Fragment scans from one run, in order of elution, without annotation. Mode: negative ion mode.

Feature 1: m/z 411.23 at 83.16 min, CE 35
#peak_mz  RelativeIntensity
185.10  3
288.61  6
290.05  6
290.93  7
303.40  10
305.09  4
321.40  18
325.25  3
337.25  5
339.37  100
341.19  5
342.93  6
347.21  4
349.48  9
357.36  38
363.37  6
365.46  14
366.83  11
367.45  30
368.17  14
371.07  6
390.86  5
391.76  13
392.42  17
393.06  46
393.67  12
395.32  16
396.13  4

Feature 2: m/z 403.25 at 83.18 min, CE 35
#peak_mz  RelativeIntensity
225.18  4
319.38  3
321.20  2
333.22  3
341.36  85
343.32  6
351.99  3
355.30  2
359.10  100
360.74  3
361.48  6
387.29  72

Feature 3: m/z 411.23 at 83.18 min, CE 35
#peak_mz  RelativeIntensity
146.98  6
170.93  4
243.26  11
261.60  5
271.67  6
279.07  13
281.47  14
290.02  8
305.02  17
321.52  6
339.28  100
339.94  4
343.09  17
353.06  7
355.59  4
357.45  30
365.10  12
367.25  59
368.96  4
375.24  13
385.17  4
390.53  12
391.34  33
392.40  26
393.22  12
394.11  9
395.09  15
396.38  10

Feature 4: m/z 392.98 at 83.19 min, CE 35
#peak_mz  RelativeIntensity
135.85  3
193.06  6
225.12  4
243.05  100
255.12  5
274.10  3
293.34  3
293.95  2
305.49  5
323.92  9
325.18  7
328.35  13
337.51  2
345.69  7
346.42  45
347.65  6
349.02  6
355.87  2
374.52  10
375.20  28
376.15  7

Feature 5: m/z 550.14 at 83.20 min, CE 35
#peak_mz  RelativeIntensity
201.93  11
219.91  71
242.47  5
323.26  2
385.09  3
454.27  100
477.11  3
504.08  11
505.03  3
506.14  12
514.12  46
531.17  8
532.12  22
533.15  4
534.84  5
540.65  4

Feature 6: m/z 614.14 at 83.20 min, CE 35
#peak_mz  RelativeIntensity
242.03  11
376.10  27
387.14  19
415.53  17
443.89  26
478.07  38
485.20  11
500.96  31
525.62  5
527.15  8
534.61  43
539.11  13
542.38  12
544.27  16
545.88  19
565.63  19
568.49  23
570.06  100
572.57  15
578.31  13
586.36  49
593.06  78
595.15  20
596.20  49
611.23  32

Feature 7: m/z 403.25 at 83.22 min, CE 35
#peak_mz  RelativeIntensity
229.22  6
313.04  2
339.26  92
357.22  100
384.37  2
385.46  27
387.32  9

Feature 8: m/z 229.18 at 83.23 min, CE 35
#peak_mz  RelativeIntensity
79.08  5
93.06  23
115.15  3
140.87  6
161.06  4
167.10  32
183.31  31
185.03  38
186.95  5
193.28  2
193.89  4
199.06  3
209.00  38
211.02  100
212.78  3

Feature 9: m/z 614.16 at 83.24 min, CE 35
#peak_mz  RelativeIntensity
357.22  25
366.82  15
430.35  12
508.48  26
517.53  16
528.27  24
537.33  15
543.34  19
553.36  20
556.54  10
557.95  11
565.49  8
566.87  10
568.05  100
569.08  24
570.31  13
571.11  23
578.42  50
586.04  35
595.60  60
596.38  18
600.33  53

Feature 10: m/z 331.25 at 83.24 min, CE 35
#peak_mz  RelativeIntensity
268.22  6
285.14  3
313.29  100
315.28  4

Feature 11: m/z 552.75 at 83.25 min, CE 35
#peak_mz  RelativeIntensity
203.77  8
219.79  8
221.81  100
222.92  10
327.15  4
447.11  5
450.24  3
454.39  10
456.20  72
457.30  31
460.14  4
462.49  3
463.60  16
476.19  3
478.58  2
479.61  6
498.67  5
504.49  3
506.35  6
507.18  23
508.43  10
509.31  3
514.40  9
516.28  31
534.52  13
535.38  8
543.29  21
552.86  11

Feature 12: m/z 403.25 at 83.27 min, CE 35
#peak_mz  RelativeIntensity
229.20  2
289.14  3
335.46  3
339.25  77
357.17  100
359.12  3
367.33  3
383.14  4
384.78  7
385.38  24
387.27  7

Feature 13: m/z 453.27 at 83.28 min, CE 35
#peak_mz  RelativeIntensity
407.38  100
435.04  6

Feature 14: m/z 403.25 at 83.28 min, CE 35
#peak_mz  RelativeIntensity
222.23  3
285.59  3
311.52  2
313.44  4
315.18  3
323.37  2
339.46  2
340.68  10
341.40  54
346.97  2
347.96  3
359.17  100
361.22  5
368.98  4
370.61  3
376.91  12
387.29  67
388.57  7
389.45  4

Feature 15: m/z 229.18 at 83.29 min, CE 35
#peak_mz  RelativeIntensity
93.05  10
97.00  4
129.00  7
140.78  6
167.04  25
169.08  26
180.97  8
183.06  29
185.17  22
195.91  4
199.28  9
201.40  2
209.19  59
210.07  13
211.13  100
213.05  43
226.98  14

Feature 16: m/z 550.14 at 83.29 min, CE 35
#peak_mz  RelativeIntensity
201.93  20
219.79  84
221.98  2
279.82  7
282.00  3
319.39  5
372.28  3
453.36  3
454.31  100
460.06  2
462.28  3
491.52  5
503.72  4
504.52  2
506.09  4
507.46  6
512.18  5
514.14  37
522.87  3
531.67  5
532.80  10
540.93  7
549.99  9

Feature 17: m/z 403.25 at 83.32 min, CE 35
#peak_mz  RelativeIntensity
339.31  73
357.30  100
384.68  7
385.47  13
386.34  3
387.34  6

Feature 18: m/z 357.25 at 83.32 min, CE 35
#peak_mz  RelativeIntensity
215.15  4
229.18  7
243.26  2
257.25  3
263.42  2
269.26  4
271.33  3
285.26  6
297.14  3
299.29  2
301.35  3
311.25  3
321.40  2
323.36  21
339.28  100
341.31  13

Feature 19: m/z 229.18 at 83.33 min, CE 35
#peak_mz  RelativeIntensity
92.82  6
127.09  2
142.80  2
144.94  5
160.93  7
167.08  9
181.37  4
183.10  35
184.73  9
209.17  38
211.14  100
212.54  17
214.23  4

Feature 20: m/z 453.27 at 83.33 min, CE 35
#peak_mz  RelativeIntensity
407.33  100
435.23  5

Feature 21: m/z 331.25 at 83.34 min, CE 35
#peak_mz  RelativeIntensity
268.20  4
285.12  4
313.25  100
315.36  2

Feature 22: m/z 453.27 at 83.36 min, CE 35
#peak_mz  RelativeIntensity
407.36  100
435.14  9

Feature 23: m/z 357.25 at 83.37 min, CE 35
#peak_mz  RelativeIntensity
187.13  3
199.08  2
200.95  3
215.20  3
229.17  5
241.19  4
243.23  5
255.29  4
257.22  3
263.20  2
269.20  3
271.42  4
283.37  3
285.28  7
297.46  2
299.31  4
311.13  2
313.30  3
315.17  4
321.27  2
323.31  19
339.27  100
341.40  16

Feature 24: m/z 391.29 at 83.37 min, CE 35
#peak_mz  RelativeIntensity
299.32  3
327.44  12
333.43  2
337.17  4
345.21  100
355.34  4
363.83  2
372.22  3
373.28  32

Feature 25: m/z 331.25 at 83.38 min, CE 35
#peak_mz  RelativeIntensity
234.88  2
268.26  5
285.13  3
313.38  100

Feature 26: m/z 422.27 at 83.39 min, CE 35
#peak_mz  RelativeIntensity
182.02  9
199.23  3
202.18  6
213.66  4
235.18  3
247.14  7
264.31  5
272.37  15
272.99  4
283.94  4
313.96  8
326.46  20
334.42  3
339.37  6
340.46  30
342.35  5
344.39  7
347.99  11
354.06  26
355.02  3
358.32  100
360.24  4
366.87  5
376.12  31
377.83  16
403.52  20
404.22  4
405.00  7

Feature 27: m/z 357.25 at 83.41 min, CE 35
#peak_mz  RelativeIntensity
229.16  3
241.28  3
243.21  4
257.20  5
271.36  4
273.37  2
283.34  3
285.35  5
297.27  2
299.24  2
311.18  2
313.28  4
323.25  13
339.28  100
341.27  10

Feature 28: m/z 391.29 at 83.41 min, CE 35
#peak_mz  RelativeIntensity
255.29  2
291.36  2
299.39  3
310.67  2
327.43  25
337.32  4
345.31  100
353.22  3
354.88  4
370.92  2
373.11  43
373.80  4
391.29  3

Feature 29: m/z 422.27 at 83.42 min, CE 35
#peak_mz  RelativeIntensity
200.28  6
211.13  6
227.16  5
272.43  4
314.56  7
322.64  3
325.80  13
326.41  65
327.06  3
338.06  4
340.33  67
342.35  15
347.68  30
354.25  8
355.09  5
356.15  5
358.44  100
360.68  3
368.26  7
376.02  49
377.26  19
382.36  5
382.97  4
386.03  3
391.14  3
395.09  4
398.97  12
404.84  13

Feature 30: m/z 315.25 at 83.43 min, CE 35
#peak_mz  RelativeIntensity
155.02  3
171.20  4
247.20  2
253.30  9
255.40  3
269.28  4
271.31  3
279.30  6
293.30  3
297.31  100

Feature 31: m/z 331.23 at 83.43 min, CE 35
#peak_mz  RelativeIntensity
285.05  3
313.37  100
315.30  2

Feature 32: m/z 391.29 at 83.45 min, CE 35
#peak_mz  RelativeIntensity
309.23  3
327.44  11
337.42  5
345.24  100
354.99  3
373.27  24
374.32  13

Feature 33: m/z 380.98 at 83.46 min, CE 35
#peak_mz  RelativeIntensity
119.07  38
169.07  76
179.14  7
180.92  15
211.03  10
212.08  31
231.27  30
235.39  10
236.23  8
251.21  14
275.06  16
281.39  10
291.53  10
294.82  21
313.52  9
319.35  46
321.16  12
323.12  12
337.33  75
339.12  21
341.27  27
344.27  20
345.03  21
361.28  42
362.64  41
363.31  100
365.26  10
371.62  27

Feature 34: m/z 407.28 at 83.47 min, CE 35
#peak_mz  RelativeIntensity
310.90  3
329.41  4
343.37  12
361.11  6
389.33  100

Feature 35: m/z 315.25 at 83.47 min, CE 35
#peak_mz  RelativeIntensity
125.04  3
171.14  5
253.30  11
255.25  2
271.21  4
279.34  11
295.25  11
297.35  100

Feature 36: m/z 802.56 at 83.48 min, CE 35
#peak_mz  RelativeIntensity
546.31  4
671.61  2
714.56  3
742.05  8
742.66  100
756.20  7
779.99  4
784.06  8
784.90  4
785.53  5
802.74  7

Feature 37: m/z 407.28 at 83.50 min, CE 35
#peak_mz  RelativeIntensity
311.06  3
329.38  6
343.41  17
361.26  3
389.44  100

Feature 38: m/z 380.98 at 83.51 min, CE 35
#peak_mz  RelativeIntensity
118.98  12
147.22  7
169.04  32
185.22  4
231.26  3
237.14  10
242.02  5
243.32  6
252.30  10
281.21  13
294.89  33
297.35  17
321.13  18
327.32  7
329.23  10
336.37  11
337.16  16
338.23  4
340.89  5
345.28  22
350.60  9
353.25  4
361.05  28
362.74  39
363.37  100
364.03  3
365.40  16
381.02  8

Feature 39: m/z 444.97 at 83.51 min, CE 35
#peak_mz  RelativeIntensity
381.10  100
398.93  4
401.30  3

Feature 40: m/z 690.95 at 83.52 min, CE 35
#peak_mz  RelativeIntensity
341.48  10
418.21  10
518.23  14
581.15  77
606.14  9
628.92  5
644.27  14
645.07  20
646.50  5
647.23  2
649.78  8
653.14  4
654.39  12
655.72  3
662.40  15
663.75  4
671.27  2
672.88  100
681.58  41
685.32  5
690.86  6

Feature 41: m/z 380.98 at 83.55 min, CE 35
#peak_mz  RelativeIntensity
118.84  23
137.07  7
168.99  19
172.90  9
197.16  11
200.67  18
212.15  13
230.91  34
255.00  10
257.15  9
269.25  9
283.24  7
297.24  19
301.33  40
309.75  21
313.80  7
319.39  13
321.66  10
333.45  30
334.55  27
335.20  52
337.11  13
339.18  13
354.86  9
361.19  7
362.36  44
363.25  100
379.35  13

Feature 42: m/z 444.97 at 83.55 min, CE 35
#peak_mz  RelativeIntensity
381.07  100
388.41  3
398.73  2
399.43  2
400.76  4
427.35  3

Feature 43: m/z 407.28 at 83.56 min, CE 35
#peak_mz  RelativeIntensity
310.98  4
329.34  4
343.34  13
361.09  3
389.36  100

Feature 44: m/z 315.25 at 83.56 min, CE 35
#peak_mz  RelativeIntensity
155.10  3
171.17  6
239.34  2
251.32  3
253.23  14
255.31  3
261.05  4
267.64  2
269.16  5
272.35  2
278.08  2
279.18  12
295.31  5
297.24  100

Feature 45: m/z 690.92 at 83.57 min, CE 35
#peak_mz  RelativeIntensity
345.16  5
411.43  4
439.18  8
444.38  14
463.17  5
473.06  10
518.48  6
525.68  25
560.77  18
562.47  16
563.33  13
580.98  97
608.96  20
609.60  12
617.53  9
622.22  4
623.69  6
624.34  3
629.05  9
644.59  63
645.27  4
646.17  4
646.87  7
648.87  13
654.72  9
660.35  10
672.87  100
690.61  11

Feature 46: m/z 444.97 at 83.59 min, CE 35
#peak_mz  RelativeIntensity
381.09  100
399.22  7
401.14  3
426.44  3

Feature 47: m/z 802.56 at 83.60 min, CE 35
#peak_mz  RelativeIntensity
260.24  2
442.18  2
458.09  3
470.21  3
471.34  2
552.15  3
658.08  3
733.23  10
738.81  4
742.53  100
756.32  20
759.55  3
770.56  8
793.65  11

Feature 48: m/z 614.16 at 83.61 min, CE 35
#peak_mz  RelativeIntensity
225.09  6
280.88  41
283.28  24
304.02  11
395.43  6
437.56  28
456.53  20
469.10  21
470.43  16
489.13  12
512.39  37
533.29  29
539.32  13
542.37  11
546.40  15
550.41  17
551.04  33
567.61  11
568.50  9
569.14  41
576.39  25
578.29  7
581.45  8
595.53  100
596.52  62
613.85  9

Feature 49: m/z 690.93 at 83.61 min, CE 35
#peak_mz  RelativeIntensity
359.86  3
374.77  3
438.75  8
487.44  13
534.04  6
581.10  100
586.14  3
595.40  14
606.47  5
607.22  7
609.21  6
622.12  13
629.09  15
635.38  9
642.24  5
644.73  25
647.80  9
654.00  10
655.10  28
658.34  9
661.09  9
664.68  3
670.30  7
672.78  83
673.50  58
676.07  3
690.77  14

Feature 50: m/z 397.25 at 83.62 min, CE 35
#peak_mz  RelativeIntensity
145.09  4
149.40  5
169.39  6
170.93  14
198.85  13
267.45  10
281.17  8
286.95  4
294.35  12
309.60  3
311.23  4
313.48  9
325.40  28
329.20  8
333.50  3
337.19  8
343.40  100
350.92  14
353.26  35
361.12  10
362.07  16
365.88  4
369.40  6
377.27  3
378.58  16
379.60  80
380.31  5
387.78  6

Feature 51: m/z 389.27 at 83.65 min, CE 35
#peak_mz  RelativeIntensity
191.13  4
325.27  6
343.29  3
371.32  100
372.37  13
373.45  12

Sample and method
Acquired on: LTQ-FT (Thermo Fisher Scientific)
Sample: a blank or control run
Study: LC-MS analysis of parsley
Repository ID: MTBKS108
